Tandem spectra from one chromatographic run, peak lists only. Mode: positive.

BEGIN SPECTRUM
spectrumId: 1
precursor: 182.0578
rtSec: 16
Product m/z	int
91.056	3.2
96.974	5.4
104.107	3.5
119.049	18.0
123.044	21.1
124.046	5.1
125.024	3.7
136.075	96.6
140.961	5.7
147.043	3.5
161.059	6.0
165.055	56.3
166.065	5.1
182.058	100.0
END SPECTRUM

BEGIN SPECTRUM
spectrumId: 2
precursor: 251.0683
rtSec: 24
Product m/z	int
120.083	2.8
124.992	2.7
136.063	21.3
137.063	3.9
138.057	3.4
139.127	2.3
147.115	2.3
148.042	2.5
177.090	2.7
186.019	6.0
186.057	3.1
188.063	2.6
248.044	2.3
251.068	100.0
END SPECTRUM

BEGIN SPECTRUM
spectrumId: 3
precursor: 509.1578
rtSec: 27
Product m/z	int
113.036	5.7
136.060	6.4
177.056	14.3
182.082	7.7
229.087	4.4
245.114	4.2
251.068	45.1
252.072	5.6
259.095	5.9
269.077	10.1
281.078	100.0
282.082	21.9
289.089	14.6
299.088	20.1
END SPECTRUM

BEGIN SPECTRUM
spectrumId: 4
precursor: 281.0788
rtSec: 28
Product m/z	int
85.030	45.3
91.040	13.6
101.057	12.0
120.079	20.7
127.038	14.8
145.053	21.1
152.059	54.0
163.059	43.5
177.055	12.8
187.075	11.2
197.078	10.2
206.135	10.0
265.156	17.3
281.081	100.0
END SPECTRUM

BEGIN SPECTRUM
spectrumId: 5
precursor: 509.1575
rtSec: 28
Product m/z	int
113.037	5.5
136.062	6.1
145.028	5.9
177.056	18.0
182.081	6.6
251.069	33.0
252.069	7.9
261.102	4.5
269.077	8.5
281.079	100.0
282.083	23.3
289.091	8.9
299.091	17.0
313.148	4.4
END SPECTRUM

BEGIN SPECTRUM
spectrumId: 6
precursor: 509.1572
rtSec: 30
Product m/z	int
136.061	5.3
177.054	14.8
185.012	2.8
188.073	3.2
225.073	2.9
229.088	3.0
251.068	30.9
252.073	7.1
260.098	3.4
269.084	5.3
281.079	100.0
282.081	12.4
289.087	4.6
299.090	10.4
END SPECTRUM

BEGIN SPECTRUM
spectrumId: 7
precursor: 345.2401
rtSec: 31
Product m/z	int
81.032	62.9
95.057	18.7
116.070	47.7
121.029	67.2
125.057	58.6
148.059	23.9
151.039	21.6
187.145	19.0
229.090	23.9
243.172	100.0
244.177	19.5
259.093	21.0
327.162	31.3
345.243	64.6
END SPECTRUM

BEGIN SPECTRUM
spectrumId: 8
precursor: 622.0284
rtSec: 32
Product m/z	int
136.059	6.5
160.076	12.7
164.958	7.5
203.053	7.4
254.926	6.2
268.105	9.4
289.090	48.2
322.130	10.7
353.086	21.7
353.173	5.4
367.187	18.3
455.991	7.0
540.014	16.0
622.030	100.0
END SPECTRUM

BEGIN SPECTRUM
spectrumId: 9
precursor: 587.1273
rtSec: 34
Product m/z	int
136.060	18.5
216.976	24.5
234.991	45.6
236.983	18.9
259.099	49.1
275.023	92.0
285.119	21.3
289.091	21.3
303.018	20.4
321.031	36.9
327.161	100.0
328.162	28.4
425.073	52.2
587.135	29.8
END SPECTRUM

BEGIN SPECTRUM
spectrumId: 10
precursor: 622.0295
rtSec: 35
Product m/z	int
127.037	15.3
148.073	12.3
160.076	19.4
203.052	10.7
289.090	53.6
290.094	8.2
322.129	6.2
353.087	10.4
353.171	27.9
354.172	4.9
367.188	5.4
539.997	8.4
558.010	6.5
622.031	100.0
END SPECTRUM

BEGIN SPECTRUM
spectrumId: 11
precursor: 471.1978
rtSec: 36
Product m/z	int
118.064	6.1
144.080	3.5
146.060	18.8
159.092	3.6
163.039	16.6
188.071	79.8
189.076	12.5
203.139	5.2
205.097	100.0
206.101	12.8
229.087	75.6
230.088	4.4
245.119	5.3
325.088	8.5
END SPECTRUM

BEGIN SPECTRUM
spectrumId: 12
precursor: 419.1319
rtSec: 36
Product m/z	int
85.028	33.6
97.028	33.6
145.049	67.2
146.050	16.1
185.011	80.0
187.048	17.7
189.123	32.0
195.093	18.1
203.023	57.3
245.031	25.1
263.037	21.0
286.082	19.8
323.066	19.8
409.101	100.0
END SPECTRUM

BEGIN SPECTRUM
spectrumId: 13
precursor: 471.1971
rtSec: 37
Product m/z	int
86.098	7.3
146.060	25.6
163.039	16.9
176.069	4.8
187.039	6.3
188.070	100.0
189.073	8.9
203.140	6.3
205.098	95.2
206.100	8.5
229.086	68.6
230.090	11.1
245.121	5.9
325.091	5.6
END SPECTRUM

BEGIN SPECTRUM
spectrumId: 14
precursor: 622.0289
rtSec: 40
Product m/z	int
120.083	6.2
121.029	6.5
147.045	9.5
160.079	9.8
186.963	6.8
205.100	10.0
229.086	7.5
289.943	6.8
322.126	10.0
367.187	61.0
368.192	6.3
477.986	12.4
540.004	14.8
622.029	100.0
END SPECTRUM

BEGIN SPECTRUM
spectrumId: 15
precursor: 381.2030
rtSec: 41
Product m/z	int
147.043	13.4
160.076	100.0
161.081	10.1
162.084	5.8
217.093	6.5
218.115	6.4
220.118	10.3
233.026	21.2
275.076	6.7
313.144	29.6
322.131	33.6
323.134	10.8
379.063	30.2
381.201	78.7
END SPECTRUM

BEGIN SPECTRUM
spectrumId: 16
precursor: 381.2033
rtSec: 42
Product m/z	int
147.044	6.2
159.066	7.3
160.075	100.0
161.080	18.6
218.121	6.6
220.117	10.7
229.084	4.7
233.029	6.9
252.071	5.3
257.083	7.6
313.141	28.6
322.132	58.7
379.065	18.7
381.201	70.0
END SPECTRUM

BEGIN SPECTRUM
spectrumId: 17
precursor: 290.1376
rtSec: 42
Product m/z	int
141.011	13.8
172.076	17.0
187.044	8.0
200.085	33.7
202.085	30.8
211.076	7.6
229.086	40.6
230.118	48.4
231.121	11.5
244.085	6.9
251.069	66.3
272.130	10.7
275.079	9.2
290.139	100.0
END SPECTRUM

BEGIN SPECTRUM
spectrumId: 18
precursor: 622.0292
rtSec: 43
Product m/z	int
121.028	5.9
188.074	4.5
205.099	7.5
205.135	4.8
225.932	5.1
245.933	4.7
248.919	8.5
297.104	4.6
322.134	8.1
367.182	99.7
368.192	10.7
455.988	5.6
540.007	9.5
622.030	100.0
END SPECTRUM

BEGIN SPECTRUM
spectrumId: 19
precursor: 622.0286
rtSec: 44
Product m/z	int
160.076	7.9
219.068	6.1
227.925	8.2
245.933	6.5
265.155	6.2
267.944	6.5
274.933	5.9
322.130	5.0
367.187	53.7
368.197	7.7
393.973	5.3
457.993	6.3
540.008	13.1
622.028	100.0
END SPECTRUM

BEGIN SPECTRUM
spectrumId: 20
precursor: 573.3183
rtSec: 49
Product m/z	int
81.032	20.8
125.057	33.9
146.058	14.1
188.071	31.2
205.096	17.7
229.086	16.3
243.173	53.5
271.098	9.1
327.161	23.9
328.165	11.5
345.238	100.0
346.245	25.1
349.143	71.3
350.146	18.9
END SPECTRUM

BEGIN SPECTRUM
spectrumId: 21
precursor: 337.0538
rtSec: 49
Product m/z	int
107.087	7.6
133.057	6.3
136.075	10.5
147.041	29.4
148.049	10.8
154.977	7.7
176.991	9.1
178.048	8.6
203.180	8.0
229.087	13.6
249.047	8.6
259.093	9.6
335.171	7.2
337.056	100.0
END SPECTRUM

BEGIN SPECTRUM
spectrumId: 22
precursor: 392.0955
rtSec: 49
Product m/z	int
120.080	25.8
159.119	21.8
166.087	66.6
174.994	11.8
177.126	18.3
183.084	10.4
192.959	10.1
229.088	30.0
230.043	25.0
285.094	12.5
349.152	9.9
350.159	14.0
361.989	9.9
392.095	100.0
END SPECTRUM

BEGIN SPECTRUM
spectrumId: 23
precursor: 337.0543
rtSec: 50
Product m/z	int
91.053	9.9
119.053	18.0
121.029	10.8
147.043	19.3
163.158	9.3
175.037	11.0
185.068	10.6
187.020	9.5
188.074	10.1
311.008	13.2
315.109	27.3
335.056	11.4
335.198	18.6
337.052	100.0
END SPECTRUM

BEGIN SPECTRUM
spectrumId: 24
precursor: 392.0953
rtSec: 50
Product m/z	int
166.092	19.5
168.044	11.2
185.099	14.3
215.142	10.6
230.041	22.0
232.092	10.6
233.149	10.5
309.047	10.1
322.068	10.3
347.021	11.5
349.142	22.3
350.155	19.9
379.102	10.6
392.096	100.0
END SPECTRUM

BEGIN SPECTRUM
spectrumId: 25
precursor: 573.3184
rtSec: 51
Product m/z	int
81.030	13.7
125.056	24.1
147.043	10.4
163.146	7.3
188.069	7.9
205.100	12.8
219.136	12.5
229.090	9.2
243.173	42.2
251.066	14.4
327.159	28.0
345.239	100.0
346.245	28.0
349.138	64.8
END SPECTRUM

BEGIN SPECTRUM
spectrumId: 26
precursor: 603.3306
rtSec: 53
Product m/z	int
81.032	20.3
125.057	19.3
147.045	15.5
188.072	16.1
205.095	10.6
229.087	26.9
243.175	24.3
259.095	27.8
281.080	15.9
327.156	30.7
345.241	100.0
346.244	18.0
349.140	62.2
379.066	27.4
END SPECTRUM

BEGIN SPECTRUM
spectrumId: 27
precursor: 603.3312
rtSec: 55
Product m/z	int
81.031	26.8
125.055	25.9
147.043	15.4
229.088	23.7
233.026	20.5
243.171	48.1
246.147	18.9
259.096	26.3
327.158	48.8
345.243	100.0
346.244	41.7
349.146	58.9
350.147	19.7
379.058	27.6
END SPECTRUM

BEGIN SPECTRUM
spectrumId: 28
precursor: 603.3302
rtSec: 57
Product m/z	int
81.032	44.3
125.059	15.9
147.047	17.0
170.058	12.2
243.175	50.1
259.096	27.4
287.086	14.3
327.160	41.3
345.241	87.3
346.250	29.1
347.247	13.0
349.146	100.0
350.147	12.4
379.065	17.8
END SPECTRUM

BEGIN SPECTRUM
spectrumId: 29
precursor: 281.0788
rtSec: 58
Product m/z	int
83.050	4.1
84.081	5.7
121.028	6.2
136.063	6.0
160.055	4.2
162.040	4.1
192.097	5.3
192.141	7.8
194.001	6.3
201.092	5.7
221.082	4.5
236.103	5.8
265.076	7.4
281.078	100.0
END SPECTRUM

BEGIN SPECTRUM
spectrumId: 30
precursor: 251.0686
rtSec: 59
Product m/z	int
85.030	2.2
101.023	2.0
106.053	2.9
114.974	2.1
130.038	2.3
134.057	2.2
137.063	2.6
161.032	2.5
193.050	1.8
208.063	2.3
214.043	2.7
229.086	1.9
242.069	2.4
251.068	100.0
END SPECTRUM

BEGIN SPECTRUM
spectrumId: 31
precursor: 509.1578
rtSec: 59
Product m/z	int
123.043	3.7
155.071	3.2
177.056	5.9
178.058	2.6
183.064	7.3
225.077	22.8
226.077	4.0
251.069	36.1
252.074	7.3
269.078	7.3
281.079	100.0
282.085	12.4
283.088	4.3
299.090	10.0
END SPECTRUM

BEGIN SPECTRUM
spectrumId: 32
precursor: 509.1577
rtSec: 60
Product m/z	int
122.026	5.7
155.069	7.0
177.057	4.8
183.064	9.1
185.043	2.9
225.076	37.4
226.076	7.3
251.069	51.3
252.068	4.4
269.080	11.8
281.079	100.0
282.085	18.9
299.093	20.8
345.237	3.9
END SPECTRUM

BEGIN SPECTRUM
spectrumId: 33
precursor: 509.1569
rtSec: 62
Product m/z	int
122.026	3.1
155.070	3.4
183.066	10.0
185.052	3.7
225.075	27.1
251.068	52.0
252.073	6.1
261.098	3.9
269.079	6.9
281.079	100.0
282.085	15.5
299.090	16.5
300.090	3.4
345.241	3.2
END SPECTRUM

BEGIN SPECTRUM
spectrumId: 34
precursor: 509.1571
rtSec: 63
Product m/z	int
167.071	2.2
183.065	2.5
185.044	2.6
225.076	13.7
251.069	50.2
252.070	7.3
269.077	5.7
281.079	100.0
282.081	16.7
299.087	9.3
300.098	2.1
END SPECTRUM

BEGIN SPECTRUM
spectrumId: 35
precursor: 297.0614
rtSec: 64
Product m/z	int
105.033	100.0
120.082	15.1
136.063	33.1
137.084	8.5
163.038	16.6
166.093	10.5
175.038	18.7
185.094	9.0
231.094	8.5
241.086	10.0
256.049	13.4
266.052	9.0
282.093	10.5
295.126	15.4
END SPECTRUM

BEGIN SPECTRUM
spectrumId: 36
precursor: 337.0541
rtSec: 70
Product m/z	int
115.092	5.6
119.046	10.2
120.080	10.0
147.044	62.5
147.113	5.2
148.050	5.3
163.152	5.9
176.072	19.4
177.062	5.7
178.048	25.3
188.069	5.3
205.101	9.8
237.128	6.8
337.053	100.0
END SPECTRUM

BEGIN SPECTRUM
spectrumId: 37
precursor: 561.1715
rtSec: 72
Product m/z	int
118.066	2.9
132.081	6.2
144.080	5.8
146.059	25.9
147.043	7.7
159.090	3.2
170.062	2.9
188.070	100.0
189.074	12.3
192.067	6.2
205.097	73.6
206.101	13.8
229.082	4.7
559.210	3.8
END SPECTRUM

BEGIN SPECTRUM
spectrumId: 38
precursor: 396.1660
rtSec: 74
Product m/z	int
175.063	7.8
188.073	4.4
189.078	27.8
190.086	26.4
191.087	4.3
232.098	68.0
233.099	12.6
234.077	15.5
234.113	100.0
235.116	13.0
308.172	11.6
394.157	25.7
394.209	8.6
396.168	71.7
END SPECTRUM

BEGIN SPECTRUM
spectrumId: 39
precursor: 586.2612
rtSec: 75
Product m/z	int
90.058	3.6
146.060	12.8
147.045	6.5
177.056	4.7
184.096	4.0
188.071	42.5
189.073	4.9
202.107	11.0
205.098	30.0
220.119	100.0
221.124	10.9
229.087	8.8
229.153	3.4
382.174	19.9
END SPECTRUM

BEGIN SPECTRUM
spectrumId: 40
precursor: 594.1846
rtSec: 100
Product m/z	int
119.047	5.0
175.041	19.4
176.071	11.6
177.058	6.6
180.103	6.9
207.065	100.0
208.070	10.8
223.059	5.9
229.084	4.9
349.138	6.6
369.121	12.6
591.258	26.7
592.253	7.6
594.187	6.0
END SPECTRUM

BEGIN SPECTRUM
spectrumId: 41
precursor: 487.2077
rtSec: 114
Product m/z	int
85.031	6.3
121.029	6.3
144.082	7.2
160.077	6.9
162.092	16.3
193.051	12.1
207.067	5.2
259.097	36.6
260.100	8.7
280.096	8.3
444.199	5.0
484.172	5.1
485.194	10.1
487.209	100.0
END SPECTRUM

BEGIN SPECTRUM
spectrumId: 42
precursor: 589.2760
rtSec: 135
Product m/z	int
121.027	5.8
160.076	14.4
175.036	4.7
177.057	4.7
183.067	5.4
207.067	9.6
208.069	4.4
223.100	5.2
280.095	5.3
364.155	6.9
365.107	14.0
382.168	4.6
587.261	14.5
589.275	100.0
END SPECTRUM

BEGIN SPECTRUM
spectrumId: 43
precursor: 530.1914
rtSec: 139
Product m/z	int
151.040	10.8
160.077	13.1
177.055	20.7
187.112	8.3
203.071	100.0
204.073	13.8
207.066	8.6
218.118	17.8
221.081	64.6
222.078	48.8
223.079	5.8
380.174	19.1
384.131	27.0
385.131	6.1
END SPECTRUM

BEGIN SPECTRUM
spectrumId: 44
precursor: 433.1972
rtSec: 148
Product m/z	int
119.087	6.0
121.064	13.5
134.060	100.0
135.063	9.3
138.092	4.3
163.114	5.1
200.070	4.3
242.118	7.6
273.089	6.5
274.069	8.5
296.111	25.8
297.115	4.8
431.134	9.5
433.198	35.2
END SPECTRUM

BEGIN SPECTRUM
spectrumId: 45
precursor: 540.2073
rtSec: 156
Product m/z	int
134.060	52.4
135.064	8.6
175.039	34.3
203.070	10.4
207.066	16.2
224.107	10.5
225.110	9.8
227.069	19.8
227.094	9.6
245.082	100.0
246.087	12.5
281.079	24.1
296.115	18.8
537.190	13.1
END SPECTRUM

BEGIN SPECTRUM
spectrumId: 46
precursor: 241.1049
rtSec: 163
Product m/z	int
80.053	2.5
83.024	2.1
109.104	2.2
123.115	2.1
131.048	3.6
159.047	2.2
163.077	2.5
181.083	2.6
185.060	2.4
196.111	2.4
197.112	2.8
201.052	2.5
224.105	3.6
241.106	100.0
END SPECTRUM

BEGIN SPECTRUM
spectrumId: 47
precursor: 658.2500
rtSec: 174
Product m/z	int
160.076	3.0
162.055	2.9
188.071	13.1
207.066	7.2
218.082	57.5
219.084	5.8
240.103	5.9
241.108	2.8
242.081	5.8
272.128	46.7
273.131	7.2
290.140	96.4
291.143	20.1
658.250	100.0
END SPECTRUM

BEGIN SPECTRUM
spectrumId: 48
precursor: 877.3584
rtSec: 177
Product m/z	int
113.020	4.3
147.043	2.9
175.040	5.6
181.050	10.0
207.066	25.0
208.065	3.3
266.139	8.0
288.121	55.8
289.123	11.2
369.116	2.5
450.174	100.0
451.177	23.5
452.180	5.9
459.160	2.6
END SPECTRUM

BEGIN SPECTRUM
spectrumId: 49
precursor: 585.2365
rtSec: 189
Product m/z	int
175.039	58.1
206.080	57.0
207.066	100.0
208.069	35.9
218.117	47.1
242.118	42.1
327.162	46.8
363.235	44.3
399.254	45.8
409.235	36.3
427.253	81.9
445.262	79.5
463.272	45.4
505.280	37.8
END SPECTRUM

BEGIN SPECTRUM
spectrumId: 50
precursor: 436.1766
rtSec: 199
Product m/z	int
119.049	9.5
147.044	53.1
148.047	4.7
172.076	4.5
175.036	4.5
200.068	4.0
202.088	9.9
216.103	3.9
226.083	5.6
230.119	16.9
256.133	8.2
272.131	18.8
273.135	5.4
436.176	100.0
END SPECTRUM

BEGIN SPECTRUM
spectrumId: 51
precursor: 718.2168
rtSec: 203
Product m/z	int
147.044	7.8
159.042	4.0
175.039	36.4
176.048	5.0
187.038	7.1
207.066	100.0
208.070	11.3
229.087	60.8
230.088	13.6
351.109	5.6
369.117	17.8
465.140	4.8
597.196	11.2
598.215	4.6
END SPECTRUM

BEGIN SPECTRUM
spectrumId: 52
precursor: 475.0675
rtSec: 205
Product m/z	int
175.039	19.4
203.069	24.9
207.070	7.0
229.089	14.9
251.067	23.4
267.062	32.3
268.067	8.8
285.070	14.0
310.106	8.3
313.148	7.5
441.109	7.8
472.157	10.9
473.147	9.8
475.068	100.0
END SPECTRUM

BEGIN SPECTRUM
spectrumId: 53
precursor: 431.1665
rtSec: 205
Product m/z	int
145.064	2.9
168.088	3.3
183.114	45.5
184.116	5.9
203.055	3.6
207.067	7.1
215.104	3.2
228.064	3.9
230.048	3.9
231.052	27.0
259.045	9.0
272.090	10.8
274.071	100.0
431.170	5.5
END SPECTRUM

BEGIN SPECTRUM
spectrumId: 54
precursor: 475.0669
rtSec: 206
Product m/z	int
175.039	6.2
176.041	3.8
187.036	3.6
203.070	21.3
204.077	3.6
220.098	4.2
229.086	6.4
251.071	7.3
267.064	18.4
268.068	4.7
285.068	6.1
327.064	2.9
371.056	8.6
475.067	100.0
END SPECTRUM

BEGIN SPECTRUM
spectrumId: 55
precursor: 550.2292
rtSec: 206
Product m/z	int
134.060	9.0
167.070	17.4
188.072	89.9
189.074	13.5
201.055	20.6
207.064	15.7
244.134	100.0
245.136	18.5
263.068	7.8
335.090	15.0
355.118	11.8
367.121	12.3
368.130	7.8
463.157	9.6
END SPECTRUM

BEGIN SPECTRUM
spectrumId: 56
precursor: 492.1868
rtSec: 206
Product m/z	int
134.059	4.7
149.100	2.2
160.072	2.2
165.069	2.6
175.035	2.8
177.052	3.1
188.070	90.2
189.073	10.1
190.083	6.9
229.089	4.0
242.080	3.4
244.059	4.6
244.134	100.0
245.139	17.6
END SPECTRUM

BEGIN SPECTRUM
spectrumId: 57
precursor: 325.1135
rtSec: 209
Product m/z	int
134.061	45.3
205.064	34.0
211.075	29.6
222.067	25.8
239.072	61.2
250.064	21.7
255.065	31.2
265.085	100.0
266.090	32.4
271.100	54.5
285.115	33.6
293.084	47.2
297.114	40.6
307.101	47.1
END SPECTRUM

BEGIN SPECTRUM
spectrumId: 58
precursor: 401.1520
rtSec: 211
Product m/z	int
167.067	5.9
181.086	5.7
207.065	7.7
212.069	100.0
213.073	9.0
217.086	10.1
230.078	5.7
247.073	3.8
315.088	6.7
331.119	4.2
351.125	10.4
371.150	3.8
383.155	17.1
401.157	11.2
END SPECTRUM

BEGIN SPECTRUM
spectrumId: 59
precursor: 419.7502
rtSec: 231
Product m/z	int
115.087	12.1
241.147	17.0
297.688	26.5
298.194	16.0
309.204	11.5
346.219	33.1
346.716	29.6
363.208	53.0
363.710	25.7
371.224	20.2
384.239	17.3
405.755	64.3
406.259	21.9
419.748	100.0
END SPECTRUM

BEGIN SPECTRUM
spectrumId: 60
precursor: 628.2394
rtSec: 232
Product m/z	int
203.068	32.1
207.069	97.5
208.069	27.9
209.082	50.8
216.104	38.5
234.113	32.7
242.117	100.0
260.128	41.9
283.095	40.5
327.145	67.3
365.196	35.7
367.116	32.4
367.205	37.4
628.240	57.3
END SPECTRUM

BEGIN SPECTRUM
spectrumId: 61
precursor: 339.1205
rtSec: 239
Product m/z	int
119.085	11.8
143.034	15.6
162.068	14.6
187.077	10.3
215.106	10.5
225.162	11.0
227.134	13.1
229.047	10.3
245.051	11.0
250.089	11.3
252.143	10.0
322.103	16.4
337.243	15.6
339.125	100.0
END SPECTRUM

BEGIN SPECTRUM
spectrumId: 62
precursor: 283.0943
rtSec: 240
Product m/z	int
168.081	3.2
180.082	7.6
181.089	19.6
182.094	3.7
183.105	4.4
184.113	2.9
196.112	100.0
197.116	10.9
210.128	3.6
224.107	4.4
226.123	7.6
238.160	2.9
266.154	10.0
283.095	37.9
END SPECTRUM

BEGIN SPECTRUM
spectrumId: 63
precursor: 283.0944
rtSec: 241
Product m/z	int
180.083	9.2
181.089	20.7
182.096	6.5
183.104	6.5
184.114	3.7
195.104	4.0
196.112	100.0
197.116	5.6
198.123	3.3
210.128	7.5
224.107	4.0
226.122	5.7
266.156	13.4
283.095	25.2
END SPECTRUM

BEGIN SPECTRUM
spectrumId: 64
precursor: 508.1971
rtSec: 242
Product m/z	int
105.034	86.1
121.065	49.0
122.062	7.1
127.042	6.9
138.092	48.5
245.084	13.5
249.075	100.0
250.078	16.1
251.071	22.5
264.123	7.3
281.080	38.2
283.094	29.2
371.114	27.2
508.200	33.7
END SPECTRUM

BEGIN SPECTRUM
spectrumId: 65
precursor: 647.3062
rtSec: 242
Product m/z	int
121.104	22.4
133.101	23.7
175.039	36.5
189.093	25.8
207.067	100.0
215.141	20.3
383.227	32.3
407.215	24.1
425.241	26.6
466.313	20.5
485.257	75.7
486.265	41.3
645.203	23.7
647.299	42.1
END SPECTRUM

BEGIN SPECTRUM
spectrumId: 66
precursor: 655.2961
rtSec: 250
Product m/z	int
161.058	14.3
171.082	14.3
185.097	15.3
207.065	19.0
288.089	24.0
297.151	15.1
330.117	19.0
415.212	57.4
416.215	20.7
437.197	15.9
457.221	28.7
475.236	100.0
476.236	18.6
599.253	14.1
END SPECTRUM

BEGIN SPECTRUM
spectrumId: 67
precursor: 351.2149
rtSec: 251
Product m/z	int
87.026	1.9
195.066	2.1
203.181	2.2
203.861	1.9
207.103	2.1
231.090	2.3
247.084	4.7
309.131	1.9
310.068	3.0
310.664	2.4
328.665	3.6
349.142	18.6
349.208	4.4
351.215	100.0
END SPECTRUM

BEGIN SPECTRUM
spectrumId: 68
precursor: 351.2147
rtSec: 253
Product m/z	int
123.054	2.4
188.143	2.2
215.110	2.0
221.078	2.6
230.086	2.1
231.088	2.7
247.088	3.5
255.134	2.0
281.069	3.7
292.233	2.1
309.082	2.0
349.141	9.5
349.204	12.3
351.214	100.0
END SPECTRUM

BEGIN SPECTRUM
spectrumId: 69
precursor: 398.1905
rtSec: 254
Product m/z	int
150.055	3.9
165.068	3.7
195.064	4.8
215.110	4.1
223.117	5.0
263.072	4.5
367.174	4.6
375.684	5.5
377.151	4.3
379.152	3.7
379.219	5.4
384.178	5.5
389.193	5.8
398.190	100.0
END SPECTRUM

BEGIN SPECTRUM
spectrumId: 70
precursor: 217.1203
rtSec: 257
Product m/z	int
129.071	4.2
129.124	4.5
143.085	4.2
162.056	4.9
174.032	10.1
175.027	7.6
183.014	4.6
184.034	5.2
189.051	6.2
189.128	7.7
202.028	17.0
203.030	11.9
204.150	4.2
217.120	100.0
END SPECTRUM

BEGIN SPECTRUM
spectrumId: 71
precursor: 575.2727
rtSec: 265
Product m/z	int
160.111	9.2
162.127	3.4
192.139	18.8
220.133	30.2
221.137	3.9
248.128	11.6
280.155	67.2
281.158	9.0
296.126	43.6
297.129	8.1
302.137	70.4
303.143	10.8
343.135	3.3
573.252	100.0
END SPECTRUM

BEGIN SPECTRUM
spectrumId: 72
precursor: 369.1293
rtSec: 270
Product m/z	int
89.064	4.4
167.073	5.1
175.037	6.0
187.075	5.4
207.062	16.4
229.195	4.8
307.153	4.8
315.090	9.5
341.076	4.6
343.083	9.0
349.232	6.4
351.112	5.1
367.154	5.0
369.131	100.0
END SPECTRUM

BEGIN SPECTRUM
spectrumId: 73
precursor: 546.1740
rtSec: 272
Product m/z	int
245.081	2.3
267.064	37.5
268.066	5.4
285.074	5.8
302.101	100.0
303.103	17.9
304.105	2.5
END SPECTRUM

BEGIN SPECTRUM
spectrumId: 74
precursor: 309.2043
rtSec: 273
Product m/z	int
110.976	4.0
187.037	3.6
189.110	4.5
229.048	4.3
237.149	6.1
267.063	100.0
268.067	20.7
269.076	4.7
284.977	4.0
285.076	22.1
286.069	4.0
291.203	4.0
293.070	9.6
309.205	69.0
END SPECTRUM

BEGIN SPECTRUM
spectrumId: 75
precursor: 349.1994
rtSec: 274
Product m/z	int
114.064	5.1
159.044	13.5
161.096	5.3
167.071	5.5
187.042	6.3
189.053	8.5
215.047	6.0
247.076	7.6
272.104	6.0
277.141	6.3
313.148	14.3
329.216	7.3
347.227	8.6
349.201	100.0
END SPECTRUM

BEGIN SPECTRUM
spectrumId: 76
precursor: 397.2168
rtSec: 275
Product m/z	int
145.067	11.1
158.073	9.9
173.096	37.5
183.080	12.1
189.071	9.9
197.094	11.2
199.113	9.9
203.031	9.9
217.050	11.2
237.129	11.4
245.076	12.3
265.156	13.0
303.137	100.0
381.208	14.7
END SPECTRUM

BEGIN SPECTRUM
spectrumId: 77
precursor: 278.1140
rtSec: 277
Product m/z	int
81.033	2.4
85.063	2.5
113.060	30.3
114.062	3.7
121.028	22.6
122.030	2.5
133.027	4.1
138.055	2.1
166.051	100.0
167.053	8.4
220.137	2.1
278.113	39.6
END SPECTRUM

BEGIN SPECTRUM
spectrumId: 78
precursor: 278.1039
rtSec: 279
Product m/z	int
99.009	2.2
113.060	36.0
121.028	23.9
133.029	2.3
137.042	2.2
148.039	4.7
160.116	2.4
166.050	100.0
167.053	10.1
220.137	5.5
235.061	2.3
263.137	2.3
276.153	2.4
278.105	15.3
END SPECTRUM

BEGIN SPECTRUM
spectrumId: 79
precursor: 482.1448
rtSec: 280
Product m/z	int
188.070	3.3
202.050	3.4
227.069	2.4
230.043	2.7
244.060	46.3
245.065	8.8
251.069	39.1
252.073	6.9
259.094	6.1
272.055	45.3
273.059	17.6
274.069	3.8
464.133	4.2
482.145	100.0
END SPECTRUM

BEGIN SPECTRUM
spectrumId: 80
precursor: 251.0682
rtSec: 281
Product m/z	int
105.023	8.8
109.066	8.0
109.100	10.3
143.080	7.7
147.074	7.7
165.095	8.5
172.115	8.2
175.110	17.8
181.159	9.0
191.113	9.5
196.078	8.8
196.111	8.5
219.078	12.6
251.069	100.0
END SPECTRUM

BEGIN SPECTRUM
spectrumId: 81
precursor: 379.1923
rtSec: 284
Product m/z	int
95.010	14.7
153.095	6.7
159.010	100.0
159.118	9.5
224.069	7.1
229.091	6.6
258.085	9.5
259.105	10.1
261.154	13.6
269.110	12.7
277.178	45.3
313.146	49.9
377.235	18.0
379.187	17.3
END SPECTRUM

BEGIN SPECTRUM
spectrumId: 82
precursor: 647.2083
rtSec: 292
Product m/z	int
116.051	5.5
121.029	5.6
127.039	8.3
134.060	100.0
152.070	30.2
166.050	12.1
176.069	5.4
234.113	6.7
302.103	17.8
345.244	9.0
349.141	12.9
399.156	52.1
400.160	17.6
647.208	75.3
END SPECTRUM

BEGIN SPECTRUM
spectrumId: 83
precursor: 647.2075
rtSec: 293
Product m/z	int
134.059	87.6
152.072	28.5
288.084	17.0
301.136	19.7
302.103	34.0
343.111	24.4
345.242	22.8
346.244	15.2
347.185	14.6
349.138	43.8
399.159	98.9
400.160	15.2
482.158	17.0
647.210	100.0
END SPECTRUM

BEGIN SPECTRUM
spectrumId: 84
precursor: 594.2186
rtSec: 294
Product m/z	int
183.068	3.1
186.054	2.7
198.055	2.5
198.095	2.7
208.077	3.4
226.086	100.0
227.089	15.2
244.094	4.2
282.080	2.6
309.089	2.6
328.156	31.6
329.156	5.7
346.161	4.5
594.220	5.0
END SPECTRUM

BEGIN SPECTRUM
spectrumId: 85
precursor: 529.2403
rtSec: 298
Product m/z	int
120.044	18.5
161.059	7.0
167.070	4.2
173.094	2.6
204.100	4.1
215.072	2.7
229.105	2.8
249.118	2.6
272.093	5.8
427.174	4.0
437.195	3.5
526.346	3.9
527.185	3.0
529.243	100.0
END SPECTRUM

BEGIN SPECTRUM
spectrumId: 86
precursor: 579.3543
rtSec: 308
Product m/z	int
168.078	15.3
181.089	60.0
196.113	100.0
233.124	19.3
259.097	18.9
266.156	36.7
273.057	35.7
284.163	19.8
315.162	25.4
349.137	43.7
519.337	43.0
520.348	18.0
577.320	52.0
579.353	22.3
END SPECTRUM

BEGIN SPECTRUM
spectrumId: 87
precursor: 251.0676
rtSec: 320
Product m/z	int
99.043	0.7
116.050	0.7
134.060	9.4
152.069	1.3
251.068	100.0
END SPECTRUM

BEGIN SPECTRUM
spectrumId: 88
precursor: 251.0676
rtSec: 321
Product m/z	int
134.061	2.8
152.071	0.6
251.068	100.0
END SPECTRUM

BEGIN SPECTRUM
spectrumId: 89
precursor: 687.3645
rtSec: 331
Product m/z	int
188.071	23.0
229.088	12.8
230.087	8.8
242.119	100.0
243.119	16.1
256.098	11.4
260.123	10.2
261.111	9.4
323.147	18.6
344.187	86.4
345.191	22.3
383.148	51.3
384.150	45.7
385.148	12.1
END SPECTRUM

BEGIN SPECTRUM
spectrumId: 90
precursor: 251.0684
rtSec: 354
Product m/z	int
131.058	5.7
135.040	5.8
147.114	5.5
151.093	7.5
155.072	6.4
156.914	5.2
168.079	5.8
192.090	5.4
194.105	6.3
200.057	5.4
210.133	10.0
232.031	6.9
249.190	6.6
251.070	100.0
END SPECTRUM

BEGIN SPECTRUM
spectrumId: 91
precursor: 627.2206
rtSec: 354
Product m/z	int
203.069	3.8
259.096	9.3
260.098	2.7
316.285	15.9
317.291	2.9
323.131	3.9
327.122	32.0
328.122	8.7
338.101	2.7
341.139	4.1
369.132	100.0
370.135	20.3
371.135	3.5
372.146	3.9
END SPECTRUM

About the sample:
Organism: Citrus sinensis
Acquired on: maXis 4G
Preparation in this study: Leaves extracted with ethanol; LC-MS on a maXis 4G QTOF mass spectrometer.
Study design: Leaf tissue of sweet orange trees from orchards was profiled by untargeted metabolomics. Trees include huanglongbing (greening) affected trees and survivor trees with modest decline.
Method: maXis 4G LC-MS
Material: leaf
Extract: ethanol
Dataset: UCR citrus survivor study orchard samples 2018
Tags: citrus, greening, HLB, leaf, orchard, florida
